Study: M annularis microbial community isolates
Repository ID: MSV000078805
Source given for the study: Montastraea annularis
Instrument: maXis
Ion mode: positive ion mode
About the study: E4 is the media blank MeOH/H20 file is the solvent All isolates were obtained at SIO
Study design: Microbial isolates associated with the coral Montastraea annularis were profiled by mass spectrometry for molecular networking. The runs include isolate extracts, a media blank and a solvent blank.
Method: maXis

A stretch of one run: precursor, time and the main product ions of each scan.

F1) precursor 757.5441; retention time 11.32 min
184.053 (2722) 240.914 (2722) 272.088 (3796) 293.207 (2532) 370.886 (3101) 402.856 (2849) 422.843 (2786) 467.909 (2468) 471.823 (2786) 476.766 (2849)
477.274 (2532) 522.769 (3164) 532.206 (2913) 556.877 (2786) 597.754 (2405) 601.202 (2341) 604.816 (2786) 619.536 (2216) 623.174 (2279) 644.782 (2405)
669.478 (2405) 678.721 (3164) 686.412 (2532) 689.855 (2279) 710.729 (2341) 754.491 (2405) 755.600 (2279) 757.538 (10000)

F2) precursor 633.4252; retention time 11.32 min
158.964 (10000) 200.010 (3447) 226.953 (8828) 235.143 (2483) 240.948 (2966) 284.849 (2620) 300.875 (2896) 307.707 (3035) 362.860 (2413) 362.929 (5864)
367.794 (2620) 390.840 (2551) 430.914 (6968) 432.927 (3518) 444.231 (2483) 498.789 (3103) 498.907 (4414) 502.777 (2759) 539.508 (2345) 549.766 (2551)
570.804 (4414) 574.355 (2759) 577.357 (2690) 598.391 (3379) 600.373 (3586) 629.410 (4138) 630.668 (2483) 631.445 (2345)

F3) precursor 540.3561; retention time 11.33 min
129.989 (8525) 132.990 (6558) 135.007 (9346) 197.003 (9019) 197.976 (7871) 226.951 (6392) 230.931 (5083) 247.898 (6558) 265.952 (7212) 266.007 (10000)
283.789 (6230) 294.981 (5737) 317.897 (5576) 322.863 (6392) 338.849 (6230) 360.854 (5737) 369.218 (5903) 371.158 (5410) 385.175 (6230) 401.943 (6064)
402.916 (5903) 475.871 (5083) 477.022 (5737) 520.815 (5083) 527.340 (5083) 534.884 (7705) 538.298 (6724) 540.358 (9180)

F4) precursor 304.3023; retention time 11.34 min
146.929 (1626) 149.115 (2217) 174.945 (1823) 178.815 (2118) 198.130 (2217) 200.157 (1527) 212.235 (2168) 213.234 (2463) 247.016 (1724) 260.159 (2217)
280.066 (2808) 288.168 (2168) 304.301 (10000)

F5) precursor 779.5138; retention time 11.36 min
119.006 (3145) 158.106 (3225) 226.946 (4355) 265.958 (3064) 275.171 (3386) 284.849 (3064) 285.322 (4114) 312.885 (3467) 397.235 (3064) 430.913 (3306)
436.854 (4033) 473.302 (3628) 523.469 (3547) 538.755 (3064) 554.761 (4194) 602.870 (3467) 611.314 (3064) 622.786 (4597) 638.795 (3064) 641.422 (3306)
666.768 (3386) 678.420 (4033) 686.760 (3306) 714.822 (3225) 733.781 (3145) 747.731 (3467) 777.581 (4436) 779.519 (10000)

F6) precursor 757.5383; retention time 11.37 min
133.992 (5049) 197.023 (4355) 404.858 (4753) 415.922 (4258) 440.804 (5347) 442.786 (4258) 485.788 (4556) 486.411 (4258) 488.844 (4355) 489.068 (4355)
496.282 (5249) 498.922 (6733) 530.834 (4951) 546.287 (4951) 551.899 (5049) 618.322 (6235) 621.203 (4653) 625.767 (4355) 641.838 (4258) 646.282 (4951)
651.587 (4158) 664.274 (4851) 669.982 (4060) 676.712 (4355) 689.802 (4258) 693.768 (4258) 705.214 (5742) 757.539 (10000)

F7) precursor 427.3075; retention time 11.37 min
107.143 (1930) 158.965 (1886) 218.938 (1754) 226.953 (10000) 227.001 (1842) 242.274 (1360) 243.114 (1754) 247.090 (526) 261.932 (1666) 291.884 (1578)
294.947 (1404) 320.996 (1272) 357.142 (1710) 357.169 (1448) 357.729 (570) 361.848 (1536) 386.186 (1228) 389.209 (1140) 389.299 (1930) 425.173 (1272)
425.283 (1448) 425.357 (1360) 427.309 (2764)

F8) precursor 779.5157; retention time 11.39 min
227.964 (6851) 236.995 (6851) 247.013 (7407) 280.935 (10000) 301.204 (6851) 323.869 (6851) 340.862 (7407) 371.171 (8335) 390.856 (6851) 398.859 (7036)
398.888 (6665) 421.985 (6665) 431.815 (7593) 439.703 (8521) 443.318 (6851) 458.241 (7407) 478.331 (9814) 490.285 (8706) 548.811 (8521) 596.234 (8706)
660.943 (7593) 662.806 (9258) 684.367 (8887) 701.913 (6851) 714.521 (7036) 717.709 (7036) 721.241 (9629) 779.514 (7036)

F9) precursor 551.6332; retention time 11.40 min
129.991 (4342) 135.000 (3645) 199.097 (2248) 241.925 (2248) 242.916 (3100) 283.261 (3100) 324.865 (2946) 351.065 (3645) 379.927 (3876) 381.154 (2714)
384.902 (2481) 392.190 (2714) 417.909 (2714) 420.805 (2481) 421.230 (3179) 422.795 (3722) 445.847 (3410) 455.317 (3566) 460.808 (2404) 480.892 (2791)
489.831 (2248) 548.336 (2481) 548.853 (3410) 549.326 (2791) 549.370 (3023) 549.529 (2868) 549.627 (2325) 551.635 (10000)

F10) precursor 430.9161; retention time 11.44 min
145.981 (435) 152.109 (889) 157.202 (835) 158.904 (435) 158.964 (1451) 162.034 (1071) 182.894 (490) 194.967 (744) 226.951 (10000) 227.960 (744)
295.100 (599) 300.881 (399) 311.306 (671) 342.699 (417) 342.935 (327) 347.914 (690) 364.903 (472) 371.176 (581) 387.167 (435) 414.406 (617)
427.332 (381) 428.306 (762) 429.321 (1615)

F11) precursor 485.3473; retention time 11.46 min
129.986 (9279) 168.923 (6380) 168.941 (2754) 184.039 (4640) 198.990 (3335) 209.103 (6089) 217.087 (7101) 226.958 (8263) 238.779 (3335) 281.935 (5654)
351.011 (5508) 354.815 (6525) 362.923 (5073) 405.795 (4349) 410.879 (4349) 418.119 (4349) 420.811 (2899) 438.842 (4059) 443.869 (4494) 451.262 (5363)
481.160 (3045) 482.265 (3335) 482.326 (4204) 482.374 (10000) 482.815 (4494) 483.263 (5073) 483.314 (3478) 485.352 (4640)

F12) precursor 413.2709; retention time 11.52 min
113.993 (4241) 136.053 (480) 171.026 (3120) 218.926 (2881) 222.908 (3120) 226.954 (4719) 240.914 (1600) 243.936 (3440) 279.107 (1520) 300.884 (3201)
302.889 (3999) 320.850 (2881) 322.869 (2240) 329.244 (1840) 348.315 (2159) 368.864 (2321) 371.164 (10000) 373.160 (4319) 410.246 (4719) 411.311 (3279)

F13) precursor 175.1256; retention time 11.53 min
121.078 (4802) 134.099 (4133) 135.103 (7337) 145.078 (5333) 146.088 (6668) 159.106 (6002) 160.100 (10000) 163.096 (6800) 173.116 (4802)

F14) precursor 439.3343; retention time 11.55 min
132.980 (4631) 197.073 (4211) 216.917 (3474) 221.115 (5791) 226.956 (3789) 236.991 (4631) 240.917 (3999) 241.921 (3999) 284.066 (5264) 301.216 (3684)
308.907 (4421) 309.904 (3157) 327.204 (3999) 367.240 (3579) 371.164 (10000) 371.207 (1473) 372.164 (3264) 380.395 (3474) 390.174 (3157) 437.230 (8525)
437.444 (2632) 439.328 (4946)

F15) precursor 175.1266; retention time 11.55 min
107.970 (5238) 147.110 (7936) 158.094 (7301) 160.095 (6188) 161.106 (7301) 161.144 (10000) 163.099 (6032) 173.074 (7936) 173.103 (8255)

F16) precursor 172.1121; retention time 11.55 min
127.017 (3716) 130.068 (2035) 143.066 (3716) 148.976 (3274) 155.057 (2566) 156.084 (4602) 157.084 (2566) 160.100 (3894) 164.866 (3008) 170.094 (2920)
172.112 (10000)

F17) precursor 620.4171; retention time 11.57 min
197.838 (1438) 216.920 (1342) 226.956 (2715) 243.936 (1278) 267.966 (1310) 276.931 (1790) 278.834 (1598) 313.195 (2013) 315.178 (1310) 345.910 (1438)
362.942 (1310) 422.827 (1246) 433.376 (1278) 465.239 (1501) 483.217 (1246) 487.138 (1342) 488.865 (1917) 505.812 (1406) 530.796 (1278) 544.860 (1310)
549.820 (1757) 551.743 (1821) 553.389 (10000) 554.393 (1246) 554.452 (1598) 584.887 (1438) 601.161 (1246) 617.440 (1853)

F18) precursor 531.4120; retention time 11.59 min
105.000 (3611) 115.060 (3425) 158.967 (4907) 169.198 (4722) 184.892 (3518) 225.132 (4629) 226.952 (10000) 227.957 (7129) 265.952 (3333) 270.977 (5093)
273.194 (3518) 291.193 (3425) 292.210 (3147) 329.240 (3240) 345.214 (5557) 380.283 (3425) 382.839 (4167) 394.974 (4167) 395.287 (4722) 395.932 (3425)
407.215 (3704) 436.870 (3889) 463.277 (4260) 465.111 (4353) 483.894 (4353) 528.385 (3240) 529.344 (4443) 529.408 (7314)

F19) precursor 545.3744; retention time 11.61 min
116.050 (4920) 182.972 (5240) 219.162 (7619) 223.907 (6351) 229.995 (5397) 240.927 (10000) 256.948 (5080) 270.977 (4446) 271.977 (7938) 286.880 (4126)
324.864 (8098) 354.887 (4920) 362.837 (5397) 364.908 (5397) 366.932 (9206) 376.033 (5240) 389.221 (5080) 391.217 (5397) 422.798 (5240) 455.880 (6510)
478.143 (4763) 480.155 (5240) 500.874 (6351) 524.862 (6191) 542.214 (5240) 542.362 (4763) 543.340 (5240) 543.404 (6825)

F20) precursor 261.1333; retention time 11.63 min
164.114 (1075) 177.016 (916) 193.120 (618) 234.813 (870) 239.930 (1030) 246.125 (1053) 259.113 (1625) 259.136 (870) 261.132 (10000)

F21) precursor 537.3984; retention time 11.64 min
129.990 (2407) 158.965 (3271) 216.926 (2839) 226.954 (4875) 228.955 (2593) 243.933 (2161) 249.111 (1914) 262.869 (2284) 265.962 (5615) 266.970 (2037)
268.965 (3457) 291.190 (3086) 298.355 (3518) 318.801 (1852) 322.869 (2161) 341.059 (2037) 362.923 (988) 385.306 (1420) 402.787 (1420) 429.856 (2098)
446.803 (1729) 470.932 (1666) 488.918 (1790) 489.798 (1111) 534.483 (1852) 535.297 (2346) 535.467 (1914) 537.397 (10000)

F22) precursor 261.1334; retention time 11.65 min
132.982 (1335) 233.118 (1531) 246.130 (1010) 259.111 (1433) 261.133 (10000)

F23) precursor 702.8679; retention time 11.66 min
129.992 (3406) 158.964 (5796) 193.011 (3623) 226.953 (5288) 265.962 (3479) 340.878 (3333) 362.928 (5220) 401.957 (4131) 415.892 (3406) 430.907 (10000)
463.293 (3044) 463.871 (3914) 480.867 (2971) 482.814 (3479) 498.912 (4131) 515.754 (3333) 523.289 (2971) 524.737 (2827) 531.818 (2898) 588.793 (2898)
590.870 (2827) 605.811 (3550) 630.580 (2827) 669.959 (3623) 698.988 (2971) 699.366 (3115) 699.484 (5220) 699.967 (3479)

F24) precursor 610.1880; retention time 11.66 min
147.119 (3826) 177.058 (3740) 221.082 (3391) 222.088 (3826) 223.080 (4348) 226.949 (7046) 239.096 (4260) 254.942 (3914) 266.997 (3564) 270.976 (7739)
281.938 (3999) 285.004 (3740) 286.010 (3914) 287.007 (3391) 299.061 (5913) 341.029 (4348) 355.072 (10000) 356.063 (3391) 388.819 (3479) 425.179 (3652)
434.830 (4348) 521.843 (3999) 541.841 (4087) 576.370 (4956) 593.155 (3652) 607.383 (3999) 607.923 (3826) 608.421 (4609)

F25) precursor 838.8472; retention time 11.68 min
226.950 (10000) 321.199 (1866) 322.751 (2871) 378.995 (2009) 430.909 (3589) 478.272 (2583) 488.768 (2009) 502.869 (2153) 534.762 (1866) 542.791 (2776)
561.918 (2153) 567.907 (1770) 572.776 (1866) 580.225 (1866) 594.241 (2009) 594.706 (1914) 630.771 (1818) 697.758 (1866) 702.046 (1818) 702.876 (4067)
742.712 (2678) 744.730 (2057) 747.196 (2393) 751.224 (2727) 772.773 (2537) 773.277 (1866) 789.785 (1914) 794.745 (2106)

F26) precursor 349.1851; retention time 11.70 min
129.995 (7705) 145.018 (5899) 149.075 (4261) 226.952 (7377) 299.898 (5899) 300.891 (9672) 308.155 (10000) 347.172 (4918)

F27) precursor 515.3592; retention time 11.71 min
146.907 (5000) 152.978 (4490) 158.967 (4695) 159.969 (4695) 201.867 (3674) 226.952 (7246) 228.961 (3674) 244.918 (5508) 267.207 (3674) 301.979 (3572)
309.984 (6328) 344.257 (3572) 362.941 (10000) 379.909 (3674) 404.836 (4082) 450.826 (4490) 453.799 (3877) 455.262 (3674) 457.140 (3979) 467.871 (3979)
469.137 (4490) 472.802 (4285) 489.796 (5205) 512.286 (3877) 512.345 (4490) 512.876 (4795) 513.413 (4592) 515.352 (5000)

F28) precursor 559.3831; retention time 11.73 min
218.922 (2791) 226.155 (2712) 240.916 (3022) 242.859 (3101) 245.226 (2869) 280.943 (3953) 290.898 (2869) 322.861 (2637) 330.886 (2791) 347.227 (3257)
352.899 (3489) 376.879 (2869) 398.868 (3489) 406.828 (2637) 411.305 (4419) 422.157 (2869) 422.873 (3411) 426.858 (3179) 446.885 (2869) 451.979 (3877)
466.869 (2712) 470.836 (3101) 488.846 (3179) 497.845 (2791) 556.315 (3022) 557.432 (7598) 557.489 (2637) 559.379 (10000)

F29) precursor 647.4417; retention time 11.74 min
222.919 (6724) 240.911 (8451) 242.928 (7759) 262.899 (7585) 304.965 (6551) 315.248 (6724) 330.876 (6724) 349.923 (6551) 352.879 (7932) 362.929 (6378)
379.932 (8625) 398.876 (8625) 404.796 (8278) 411.212 (6378) 430.898 (7071) 441.027 (9485) 443.943 (9139) 444.878 (9139) 446.869 (7585) 447.915 (8625)
473.849 (6724) 522.429 (6378) 537.398 (9139) 547.805 (10000) 569.775 (7585) 578.290 (7244) 591.286 (6898) 645.482 (7244)

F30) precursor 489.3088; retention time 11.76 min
104.986 (3132) 159.964 (2932) 172.115 (2134) 216.926 (2067) 218.922 (2467) 226.949 (2333) 262.898 (6465) 265.967 (2267) 266.963 (2534) 291.974 (2267)
309.127 (3933) 343.852 (2267) 352.916 (2467) 352.941 (3132) 354.885 (3000) 357.143 (2467) 375.842 (3066) 380.825 (3000) 398.868 (4734) 416.894 (2200)
419.270 (3000) 420.874 (2866) 423.843 (3333) 425.148 (2400) 444.874 (5132) 486.940 (2200) 487.329 (2000) 487.364 (10000)

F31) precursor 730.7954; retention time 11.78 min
158.979 (4614) 247.140 (5386) 257.894 (4038) 265.954 (6060) 294.929 (3845) 345.802 (3750) 346.850 (4231) 376.892 (4712) 397.242 (4424) 517.812 (3845)
580.043 (4038) 599.007 (4038) 602.795 (4905) 614.976 (4905) 619.854 (4038) 622.287 (4038) 647.808 (3750) 650.265 (4424) 656.809 (4231) 662.843 (4136)
664.800 (3943) 665.349 (3750) 678.511 (5288) 686.444 (4326) 727.460 (10000) 727.513 (6440) 727.544 (3845) 728.702 (4807)

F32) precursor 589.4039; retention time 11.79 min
158.967 (4667) 185.889 (4556) 226.952 (5892) 227.951 (4889) 285.073 (4222) 320.860 (5444) 321.865 (3111) 322.861 (3444) 345.861 (4222) 361.874 (4556)
362.858 (3667) 385.165 (4444) 388.204 (4333) 388.855 (3667) 390.889 (2889) 454.114 (3667) 460.805 (4556) 497.850 (3889) 522.839 (3444) 523.949 (4000)
546.806 (3778) 556.340 (3222) 583.834 (3556) 585.888 (5222) 586.287 (5444) 587.357 (3556) 587.406 (10000) 587.559 (3111)

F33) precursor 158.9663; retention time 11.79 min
113.964 (10000) 118.068 (10000) 121.966 (8111) 145.088 (3785) 146.096 (8377) 157.080 (8647)

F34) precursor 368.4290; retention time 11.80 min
103.907 (1196) 131.152 (2500) 184.896 (2119) 259.047 (1359) 295.200 (1250) 299.063 (1576) 301.127 (2500) 301.231 (326) 308.314 (2283) 325.330 (1848)
327.328 (1141) 366.160 (1522) 366.361 (1740) 366.853 (1467) 368.425 (10000)

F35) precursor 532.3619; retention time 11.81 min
158.965 (3333) 222.899 (2363) 226.954 (10000) 242.938 (2181) 243.968 (2666) 261.135 (2242) 309.898 (2181) 311.834 (1879) 331.171 (2969) 352.833 (3091)
362.924 (1879) 383.848 (1879) 420.931 (2242) 423.800 (2546) 476.219 (3333) 483.906 (2363) 484.891 (1818) 489.425 (1879) 505.832 (1879) 515.238 (2666)
521.859 (3030) 529.364 (2061) 529.405 (2242) 529.818 (2969) 530.294 (2122) 530.408 (4727) 530.459 (2546) 532.368 (2061)

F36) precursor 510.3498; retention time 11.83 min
172.123 (3274) 185.889 (3186) 196.002 (3452) 211.098 (4602) 222.924 (7876) 239.964 (5044) 240.926 (4160) 265.964 (3540) 304.980 (3362) 307.971 (3716)
318.016 (4070) 328.248 (4070) 349.187 (4602) 357.137 (6904) 371.162 (6548) 372.168 (3540) 401.941 (4602) 413.281 (3716) 426.818 (3452) 441.191 (3540)
442.889 (3186) 444.888 (3452) 446.870 (3716) 463.383 (3628) 475.314 (4070) 507.823 (4424) 508.336 (6636) 510.353 (10000)

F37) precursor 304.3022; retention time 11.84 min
142.172 (1967) 151.829 (1593) 206.868 (1017) 207.997 (1390) 212.239 (3796) 214.813 (475) 261.185 (1356) 278.180 (1593) 288.163 (746) 302.286 (1187)
304.301 (10000)

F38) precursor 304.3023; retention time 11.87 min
157.926 (1707) 198.129 (2275) 200.846 (1422) 212.230 (2037) 213.248 (1943) 275.074 (2417) 275.147 (1564) 289.171 (1516) 302.294 (1659) 304.300 (10000)

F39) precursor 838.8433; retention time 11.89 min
155.052 (4031) 226.950 (10000) 243.939 (3179) 301.206 (4651) 362.942 (3489) 415.269 (4187) 453.792 (3101) 456.869 (4031) 467.752 (3257) 498.889 (3101)
564.571 (3877) 566.889 (8994) 591.800 (3101) 658.825 (3101) 661.804 (3101) 673.769 (3179) 701.920 (3179) 702.875 (3953) 738.766 (4109) 746.229 (4573)
774.378 (3411) 774.588 (3643) 783.376 (3489) 785.247 (3257) 791.233 (3411) 792.720 (3101) 805.389 (3101) 823.906 (3953)

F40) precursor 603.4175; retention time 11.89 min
158.968 (4294) 226.948 (6665) 264.927 (2769) 265.978 (2769) 284.853 (2542) 285.016 (1694) 302.889 (1864) 335.954 (2034) 352.843 (3108) 398.909 (2598)
401.950 (2260) 402.939 (1864) 410.854 (1638) 465.235 (3276) 467.825 (2090) 469.845 (2317) 469.920 (2598) 492.844 (1752) 510.767 (1752) 536.305 (1978)
538.209 (2034) 556.800 (1921) 600.383 (2090) 600.451 (2034) 600.537 (1921) 601.461 (3220) 601.531 (2317) 603.409 (10000)

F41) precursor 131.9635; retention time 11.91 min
123.962 (1329) 130.160 (10000)

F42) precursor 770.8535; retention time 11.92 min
129.991 (4126) 131.991 (3567) 158.964 (6855) 173.111 (2937) 226.183 (3147) 226.953 (10000) 415.265 (2937) 420.820 (3357) 430.925 (5312) 480.816 (3147)
498.896 (4966) 550.250 (3076) 560.764 (3218) 566.888 (6992) 567.297 (2727) 592.823 (2866) 657.739 (3357) 668.258 (4336) 669.291 (3496) 676.773 (2798)
684.781 (3428) 707.084 (2937) 723.837 (2798) 728.441 (3008) 729.826 (3286) 730.890 (3357) 767.746 (2866) 768.617 (3147)

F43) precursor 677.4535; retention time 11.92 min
106.951 (2881) 206.046 (3679) 216.926 (2959) 226.956 (4961) 227.960 (3201) 265.958 (5122) 269.986 (3840) 270.983 (3359) 295.927 (3521) 302.941 (4080)
345.811 (2959) 425.829 (3840) 469.938 (3040) 484.412 (3040) 486.920 (4080) 520.419 (3201) 523.113 (3040) 527.773 (3120) 537.908 (3359) 542.917 (3679)
588.795 (2959) 590.752 (3679) 598.332 (2959) 607.371 (3999) 609.780 (3279) 649.785 (3440) 675.457 (5278) 677.454 (10000)

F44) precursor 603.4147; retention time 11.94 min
129.989 (5342) 158.963 (7280) 186.891 (3496) 226.952 (5825) 262.912 (5049) 265.965 (3787) 268.159 (3301) 269.114 (3979) 270.977 (3398) 294.932 (5146)
300.858 (3591) 313.881 (4272) 323.110 (4854) 350.349 (4077) 385.174 (3398) 397.227 (4465) 427.822 (3398) 429.276 (4175) 465.215 (4951) 469.924 (3591)
476.839 (4272) 499.309 (3884) 533.358 (3787) 599.890 (3496) 601.406 (4077) 601.469 (8350) 601.527 (6216) 603.408 (10000)

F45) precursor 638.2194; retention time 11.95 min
135.002 (2671) 148.981 (2443) 158.962 (7158) 159.965 (2216) 226.954 (10000) 240.914 (2102) 265.976 (2898) 277.022 (2102) 277.187 (2727) 283.267 (2898)
294.933 (2500) 298.871 (2046) 309.324 (2615) 311.300 (2671) 352.889 (2329) 362.929 (6533) 362.958 (2216) 401.947 (2273) 416.901 (2216) 430.919 (2159)
431.884 (2500) 443.803 (2329) 469.202 (2159) 497.302 (2443) 524.908 (2159) 526.847 (2783) 595.602 (2102) 602.753 (2386)

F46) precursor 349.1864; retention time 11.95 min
129.989 (1058) 158.968 (1875) 300.896 (1250) 332.160 (2163) 346.218 (2163) 347.173 (1298) 347.218 (1346) 349.184 (10000)

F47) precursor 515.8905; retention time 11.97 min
126.131 (8751) 177.059 (3472) 190.898 (4860) 226.956 (7498) 242.924 (5972) 243.941 (8056) 264.937 (6803) 265.971 (5831) 292.183 (4028) 304.862 (4305)
312.905 (4028) 318.791 (9165) 321.863 (3610) 353.935 (4723) 375.238 (4305) 377.971 (4305) 379.927 (5137) 381.296 (3749) 382.298 (3888) 396.312 (5000)
420.845 (3195) 449.355 (6803) 451.195 (3472) 489.812 (4723) 493.808 (3472) 509.421 (3054) 513.418 (10000) 514.334 (5000)

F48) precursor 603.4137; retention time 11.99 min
129.988 (5269) 158.967 (4517) 197.979 (10000) 222.911 (5913) 226.951 (8818) 242.921 (4731) 265.973 (9033) 294.939 (5376) 297.074 (3872) 329.240 (4517)
333.938 (4087) 351.231 (4517) 352.896 (5054) 362.847 (3979) 401.945 (3872) 402.935 (5054) 449.304 (3655) 450.907 (3655) 509.793 (3655) 528.801 (4302)
532.282 (6021) 540.870 (4087) 541.796 (3655) 563.522 (4194) 600.415 (5269) 601.385 (6880) 601.450 (6558) 603.416 (7529)

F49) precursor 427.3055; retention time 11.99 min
158.962 (2249) 186.983 (1268) 189.018 (742) 226.951 (10000) 227.906 (335) 233.012 (957) 258.035 (646) 311.299 (694) 343.132 (814) 354.272 (742)
357.145 (1675) 359.129 (1244) 360.136 (694) 360.857 (1148) 362.923 (765) 379.883 (981) 382.088 (670) 385.228 (1124) 424.401 (359) 425.246 (694)
425.279 (789) 425.320 (1028) 425.377 (622) 425.414 (861) 427.304 (814)

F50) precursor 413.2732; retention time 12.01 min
133.915 (4481) 175.951 (3677) 223.862 (2873) 226.958 (9192) 239.173 (4941) 243.939 (2068) 277.909 (2298) 277.959 (3562) 278.921 (4137) 296.020 (2298)
299.042 (4826) 300.884 (9081) 343.130 (4022) 346.991 (3792) 356.285 (3562) 371.163 (10000) 372.157 (6664) 398.770 (1953) 406.232 (2873) 410.472 (3907)
411.189 (3562) 411.258 (7584) 411.308 (4826) 411.403 (4022)

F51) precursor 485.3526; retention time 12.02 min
164.935 (4736) 197.981 (5132) 203.036 (5923) 216.921 (3816) 226.954 (7632) 240.133 (6709) 265.963 (8423) 277.965 (6709) 281.194 (4736) 315.101 (4736)
315.323 (2368) 321.149 (3816) 321.880 (6055) 323.116 (4736) 325.150 (3157) 328.072 (7632) 352.896 (10000) 359.152 (3289) 362.946 (4868) 368.866 (2106)
391.846 (4343) 405.090 (3157) 417.981 (2500) 421.220 (1842) 471.801 (5000) 482.789 (5791) 483.301 (6187) 485.349 (9604)
